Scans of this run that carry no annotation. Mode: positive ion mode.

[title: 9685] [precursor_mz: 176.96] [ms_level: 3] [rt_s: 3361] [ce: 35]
144.910/1.00

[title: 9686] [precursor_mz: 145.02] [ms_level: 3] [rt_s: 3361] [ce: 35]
100.805/0.04
116.878/1.00

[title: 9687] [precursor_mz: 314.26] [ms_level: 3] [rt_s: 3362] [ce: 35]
144.863/0.05
177.087/1.00

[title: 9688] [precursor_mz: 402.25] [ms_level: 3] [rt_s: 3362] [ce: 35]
329.187/0.06
360.292/1.00
374.105/0.08
387.290/0.57

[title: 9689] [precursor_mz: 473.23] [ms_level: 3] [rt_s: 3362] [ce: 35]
140.911/0.04
233.444/0.04
348.333/0.12
360.267/0.67
401.488/0.46
402.366/1.00
438.513/0.05
455.041/0.16

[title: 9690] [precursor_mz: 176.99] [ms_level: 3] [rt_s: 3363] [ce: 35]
145.009/1.00

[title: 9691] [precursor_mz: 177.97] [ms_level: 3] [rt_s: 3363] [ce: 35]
144.964/0.34
146.027/1.00

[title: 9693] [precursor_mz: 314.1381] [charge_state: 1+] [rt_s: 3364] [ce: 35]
145.001/0.06
177.062/1.00

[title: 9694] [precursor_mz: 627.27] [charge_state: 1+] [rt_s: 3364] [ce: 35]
314.262/1.00
342.340/0.04
365.252/0.05
461.059/0.07
472.362/0.11
478.482/0.03
535.780/0.03
580.725/0.07
586.372/0.12
591.765/0.03
607.071/0.06
608.274/0.03
609.573/0.05
610.429/0.07

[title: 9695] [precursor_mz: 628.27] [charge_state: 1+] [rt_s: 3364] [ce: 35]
314.329/0.53
315.240/0.32
351.308/0.04
402.342/0.53
419.341/0.10
424.998/0.05
436.490/0.05
465.159/0.08
466.196/0.21
472.377/0.06
473.356/1.00
491.234/0.14
512.299/0.05
543.057/0.03
544.448/0.04
552.055/0.07
557.093/0.03
582.129/0.11
593.166/0.02
595.438/0.03
610.384/0.59
611.262/0.04

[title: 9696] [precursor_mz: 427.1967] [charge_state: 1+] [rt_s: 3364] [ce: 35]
194.860/0.05
209.253/0.07
226.961/0.06
237.177/0.09
239.161/0.07
269.153/0.15
285.191/0.11
289.965/0.05
295.286/0.11
296.797/0.14
297.973/0.06
303.125/0.08
314.240/1.00
337.390/0.08
339.238/0.08
341.242/0.07
357.236/0.07
373.070/0.08
385.710/0.09
391.379/0.22
409.013/0.57
418.251/0.13

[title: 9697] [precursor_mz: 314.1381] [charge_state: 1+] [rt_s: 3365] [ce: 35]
144.901/0.06
145.917/0.03
156.036/0.03
177.037/1.00
178.016/0.59
270.324/0.02
279.202/0.07
291.687/0.04
297.085/0.04
305.851/0.13

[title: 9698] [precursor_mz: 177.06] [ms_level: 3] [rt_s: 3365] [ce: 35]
144.893/1.00

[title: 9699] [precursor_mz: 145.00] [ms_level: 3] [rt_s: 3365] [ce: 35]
116.925/1.00

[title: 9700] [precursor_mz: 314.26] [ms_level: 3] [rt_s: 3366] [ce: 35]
144.944/0.04
177.053/1.00

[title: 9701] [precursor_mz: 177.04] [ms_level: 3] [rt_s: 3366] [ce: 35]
144.909/1.00

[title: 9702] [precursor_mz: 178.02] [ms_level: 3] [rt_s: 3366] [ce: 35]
145.052/0.18
145.918/1.00

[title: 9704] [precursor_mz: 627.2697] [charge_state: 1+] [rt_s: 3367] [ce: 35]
295.338/0.05
297.368/0.03
314.278/1.00
370.311/0.04
402.336/0.03
463.154/0.05
472.033/0.15
492.487/0.03
509.531/0.04
514.372/0.05
538.926/0.03
551.427/0.05
554.463/0.05
581.326/0.05
588.888/0.12
589.510/0.04
591.495/0.04
595.365/0.03
596.881/0.04
599.444/0.07
607.620/0.03
610.230/0.24

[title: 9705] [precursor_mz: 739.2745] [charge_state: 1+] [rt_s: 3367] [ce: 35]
414.430/0.03
432.336/1.00

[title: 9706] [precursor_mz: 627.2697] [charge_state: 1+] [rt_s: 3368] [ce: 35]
306.057/0.07
314.343/0.21
315.193/0.37
374.287/0.05
387.446/0.06
402.270/1.00
434.850/0.07
436.372/0.14
466.388/0.06
469.100/0.08
473.439/0.81
491.314/0.11
528.413/0.13
566.330/0.05
582.491/0.38
584.007/0.09
585.084/0.05
597.382/0.12
598.296/0.08
609.382/0.19
610.306/0.89
611.450/0.27

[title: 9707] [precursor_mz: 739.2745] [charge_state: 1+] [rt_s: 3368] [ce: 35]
309.313/0.02
372.134/0.02
432.243/0.54
433.303/1.00
609.481/0.02
697.614/0.03
708.083/0.03
719.994/0.02
722.097/0.05

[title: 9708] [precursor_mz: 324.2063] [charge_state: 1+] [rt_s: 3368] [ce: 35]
268.124/1.00

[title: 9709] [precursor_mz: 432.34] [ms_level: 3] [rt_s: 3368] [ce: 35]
172.864/0.02
251.185/0.07
264.262/0.06
265.276/0.03
344.297/0.08
359.329/0.12
371.329/0.06
372.285/0.35
373.422/0.02
386.310/0.06
388.431/0.05
399.306/0.04
402.369/0.02
404.301/0.06
414.347/1.00
415.377/0.04
417.219/0.71

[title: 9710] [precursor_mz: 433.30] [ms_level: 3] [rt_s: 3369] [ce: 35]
251.268/0.02
252.182/0.08
265.068/0.05
266.217/0.02
345.382/0.13
355.394/0.02
356.278/0.02
357.605/0.03
359.430/0.05
371.191/0.07
372.217/0.15
373.232/0.32
387.444/0.22
388.147/0.05
389.297/0.10
390.099/0.03
400.396/0.04
405.299/0.06
415.281/1.00
416.280/0.05
418.391/0.73

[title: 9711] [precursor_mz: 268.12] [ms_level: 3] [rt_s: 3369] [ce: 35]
212.097/1.00
252.128/0.06

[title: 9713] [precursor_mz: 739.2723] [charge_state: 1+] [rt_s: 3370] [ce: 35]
432.297/1.00
720.906/0.02

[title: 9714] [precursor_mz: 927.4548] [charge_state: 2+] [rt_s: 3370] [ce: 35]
776.400/0.03
804.935/0.02
833.349/0.19
834.128/0.02
882.923/1.00
977.340/0.02
1480.656/0.06
1481.801/0.02
1764.204/0.04

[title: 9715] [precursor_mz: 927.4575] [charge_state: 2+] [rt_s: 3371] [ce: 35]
487.559/0.03
613.563/0.03
751.252/0.05
822.434/0.05
823.310/0.04
833.543/0.08
848.775/0.03
861.690/0.10
873.953/0.09
877.747/0.03
880.862/0.03
882.923/1.00
895.517/0.12
959.489/0.07
1038.063/0.10
1054.829/0.11
1367.829/0.09
1458.713/0.03
1802.449/0.04
1826.041/0.03
1836.591/0.21
1855.105/0.10

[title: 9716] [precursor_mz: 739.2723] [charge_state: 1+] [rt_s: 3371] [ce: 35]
403.243/0.02
418.457/0.03
432.235/0.50
433.258/1.00
645.311/0.02
722.382/0.03

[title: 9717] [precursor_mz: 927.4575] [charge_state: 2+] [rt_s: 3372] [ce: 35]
754.917/0.03
804.881/0.02
833.730/0.40
883.405/1.00
884.978/0.06
1481.629/0.06
1691.775/0.02
1768.330/0.06
1777.177/0.12
1783.595/0.03
1784.847/0.04
1787.275/0.07
1814.912/0.02
1826.313/0.03

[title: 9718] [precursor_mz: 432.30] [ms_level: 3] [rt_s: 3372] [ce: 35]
201.119/0.03
251.158/0.12
264.345/0.02
344.176/0.08
359.374/0.11
370.446/0.03
371.226/0.04
372.325/0.46
386.379/0.11
388.321/0.02
399.296/0.05
404.027/0.04
414.242/1.00
415.304/0.03
416.742/0.03
417.373/0.62

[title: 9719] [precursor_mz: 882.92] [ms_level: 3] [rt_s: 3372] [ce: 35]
444.224/0.03
447.191/0.03
504.362/0.03
670.378/0.04
740.747/0.20
776.348/0.27
788.555/0.03
804.868/0.16
824.479/0.02
833.381/1.00
834.156/0.03
835.584/0.05
838.906/0.06

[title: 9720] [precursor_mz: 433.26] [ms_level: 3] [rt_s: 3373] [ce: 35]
170.582/0.03
214.463/0.04
219.255/0.11
251.084/0.04
326.204/0.08
345.413/0.04
360.220/0.11
370.584/0.02
373.362/0.20
400.439/0.05
405.525/0.03
415.219/1.00
418.306/0.55

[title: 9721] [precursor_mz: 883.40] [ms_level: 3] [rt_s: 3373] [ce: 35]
684.866/0.02
732.375/0.09
740.803/0.19
741.433/0.07
767.892/0.07
776.699/0.34
796.183/0.09
800.701/0.02
805.350/0.19
833.889/1.00
846.180/0.03
869.616/0.03

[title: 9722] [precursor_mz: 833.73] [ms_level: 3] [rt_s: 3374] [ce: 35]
483.955/0.18
719.246/0.17
741.509/0.21
758.874/0.16
777.136/1.00
782.758/0.11
805.286/0.39

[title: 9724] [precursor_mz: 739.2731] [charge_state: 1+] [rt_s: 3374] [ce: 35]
414.231/0.02
432.342/1.00

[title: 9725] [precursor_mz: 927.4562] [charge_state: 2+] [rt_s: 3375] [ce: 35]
709.190/0.09
829.387/0.08
833.623/0.05
843.661/0.06
882.807/1.00
1091.871/0.12
1182.831/0.11
1220.343/0.30
1729.237/0.05
1752.198/0.04
1772.704/0.19
1778.307/0.34
1787.896/0.09
1806.118/0.10
1807.651/0.09
1811.170/0.06
1821.320/0.10
1839.353/0.07
1842.866/0.07
1845.052/0.06

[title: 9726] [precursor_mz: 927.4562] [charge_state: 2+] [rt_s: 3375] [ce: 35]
776.351/0.02
804.830/0.02
833.451/0.18
868.807/0.04
882.845/1.00
883.545/0.07
1480.683/0.06
1551.432/0.04

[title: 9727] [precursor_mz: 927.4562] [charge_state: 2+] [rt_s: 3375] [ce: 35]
374.378/0.02
776.704/0.02
833.773/0.18
869.397/0.05
883.330/1.00
883.976/0.09
978.253/0.03
1480.744/0.02
1481.616/0.03
1552.689/0.05

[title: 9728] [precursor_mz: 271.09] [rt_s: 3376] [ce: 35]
180.033/0.18
181.101/0.04
193.141/0.22
206.170/0.05
207.106/1.00
224.026/0.87
225.104/0.37
241.116/0.04
253.234/0.17

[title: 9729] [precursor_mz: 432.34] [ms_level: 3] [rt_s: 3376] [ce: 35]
251.165/0.09
264.304/0.02
325.267/0.03
344.222/0.06
359.097/0.03
371.288/0.03
372.291/0.32
386.291/0.11
387.210/0.04
402.473/0.02
404.370/0.10
414.282/1.00
415.094/0.03
417.361/0.43

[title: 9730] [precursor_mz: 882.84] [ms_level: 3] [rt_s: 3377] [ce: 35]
265.566/0.02
284.067/0.04
629.950/0.09
684.303/0.13
740.753/0.05
767.451/0.10
776.640/0.04
804.976/0.03
833.366/1.00

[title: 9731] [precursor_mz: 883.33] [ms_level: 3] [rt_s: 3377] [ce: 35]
684.537/0.04
685.143/0.03
689.276/0.04
740.654/0.03
741.338/0.14
743.948/0.03
761.098/0.03
776.724/0.26
788.464/0.04
805.358/0.18
824.935/0.06
833.799/1.00
834.469/0.07

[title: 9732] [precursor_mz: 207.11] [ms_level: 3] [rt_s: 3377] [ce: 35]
118.063/0.02
129.156/0.05
146.060/0.26
146.991/0.05
147.904/0.03
153.034/0.05
156.061/0.04
157.143/0.03
159.994/0.03
164.074/0.13
165.051/0.02
173.966/0.33
175.943/0.21
179.067/1.00
190.570/0.05
192.098/0.23

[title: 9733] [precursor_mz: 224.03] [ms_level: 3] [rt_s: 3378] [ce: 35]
130.960/0.03
145.869/0.08
159.124/0.02
164.161/0.05
173.126/0.02
174.000/0.08
175.101/0.04
175.829/0.03
179.972/0.10
181.018/0.03
187.985/0.04
191.131/0.17
192.015/0.53
197.185/0.05
206.098/1.00
207.009/0.18

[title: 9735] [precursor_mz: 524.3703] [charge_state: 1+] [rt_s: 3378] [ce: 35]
184.138/0.11
506.411/1.00

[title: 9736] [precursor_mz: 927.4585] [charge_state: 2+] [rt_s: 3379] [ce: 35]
374.163/0.02
776.314/0.06
804.712/0.02
833.372/0.21
869.257/0.04
882.921/1.00
916.676/0.02
977.198/0.05
1105.182/0.03
1480.743/0.05
1551.685/0.06
1642.211/0.03
1665.784/0.05
1740.543/0.03

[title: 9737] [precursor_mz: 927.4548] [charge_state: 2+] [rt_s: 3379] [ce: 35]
519.187/0.11
538.006/0.06
548.310/0.13
630.513/0.07
684.681/0.24
701.010/0.06
772.360/0.05
811.249/0.19
833.558/0.18
882.811/1.00
883.541/0.07
904.736/0.04
911.668/0.05
981.834/0.21
1084.123/0.15
1085.053/0.13
1551.156/0.07
1735.657/0.06
1812.657/0.07
1839.486/0.05
1846.281/0.20
1851.433/0.36

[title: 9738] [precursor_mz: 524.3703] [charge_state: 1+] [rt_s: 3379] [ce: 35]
184.015/0.16
185.109/0.03
506.460/1.00
507.460/0.74

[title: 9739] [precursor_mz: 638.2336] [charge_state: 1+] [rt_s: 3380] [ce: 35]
297.280/0.03
462.303/0.57
464.272/1.00
576.193/0.02
584.377/0.05
602.356/0.06
620.336/0.38

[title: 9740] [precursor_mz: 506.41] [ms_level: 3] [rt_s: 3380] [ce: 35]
288.162/0.02
289.426/0.02
311.452/0.07
323.358/0.04
447.335/1.00

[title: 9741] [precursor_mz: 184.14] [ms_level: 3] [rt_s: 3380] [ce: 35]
86.054/1.00
124.757/0.18

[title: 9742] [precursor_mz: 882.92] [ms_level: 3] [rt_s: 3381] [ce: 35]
439.196/0.04
684.541/0.05
730.635/0.03
731.756/0.04
740.679/0.16
742.356/0.04
746.881/0.10
776.266/0.25
777.284/0.06
782.245/0.03
804.836/0.24
807.120/0.04
811.018/0.05
819.277/0.08
833.261/1.00
834.562/0.05
835.408/0.07
845.806/0.04
859.976/0.03
865.059/0.06

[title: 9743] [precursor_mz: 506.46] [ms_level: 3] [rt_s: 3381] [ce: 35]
162.911/0.03
166.174/0.03
311.416/0.07
312.385/0.04
447.292/1.00
448.282/0.31
470.916/0.02

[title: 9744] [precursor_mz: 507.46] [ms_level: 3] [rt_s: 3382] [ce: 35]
311.370/0.03
312.201/0.05
409.216/0.02
447.208/0.18
448.420/1.00
489.139/0.04

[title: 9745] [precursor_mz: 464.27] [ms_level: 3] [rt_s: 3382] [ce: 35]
269.151/0.03
297.193/1.00
391.409/0.03
446.326/0.06

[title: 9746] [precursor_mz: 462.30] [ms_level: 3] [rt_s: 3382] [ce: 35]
187.339/0.03
197.266/0.03
249.325/0.03
250.350/0.03
271.407/0.02
273.009/0.03
283.047/0.10
295.251/0.10
344.354/0.28
384.214/0.04
390.545/0.03
401.410/0.05
403.206/1.00
416.641/0.02
417.485/0.03
418.360/0.09
420.557/0.06
444.429/0.05
447.096/0.02

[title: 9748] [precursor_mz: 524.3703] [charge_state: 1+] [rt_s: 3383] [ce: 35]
184.008/0.13
506.445/1.00

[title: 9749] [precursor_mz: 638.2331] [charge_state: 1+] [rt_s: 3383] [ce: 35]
297.206/0.04
462.277/0.65
464.247/1.00
584.334/0.03
602.325/0.07
620.315/0.36

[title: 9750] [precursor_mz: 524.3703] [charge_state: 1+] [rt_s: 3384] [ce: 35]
184.006/0.16
185.090/0.03
506.414/0.65
507.451/1.00

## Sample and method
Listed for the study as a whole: food metagenome, blank sample
MS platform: LTQ-FT (Thermo Fisher Scientific)
Sample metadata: organism: food metagenome; food: Pork sausage Vienna
Study: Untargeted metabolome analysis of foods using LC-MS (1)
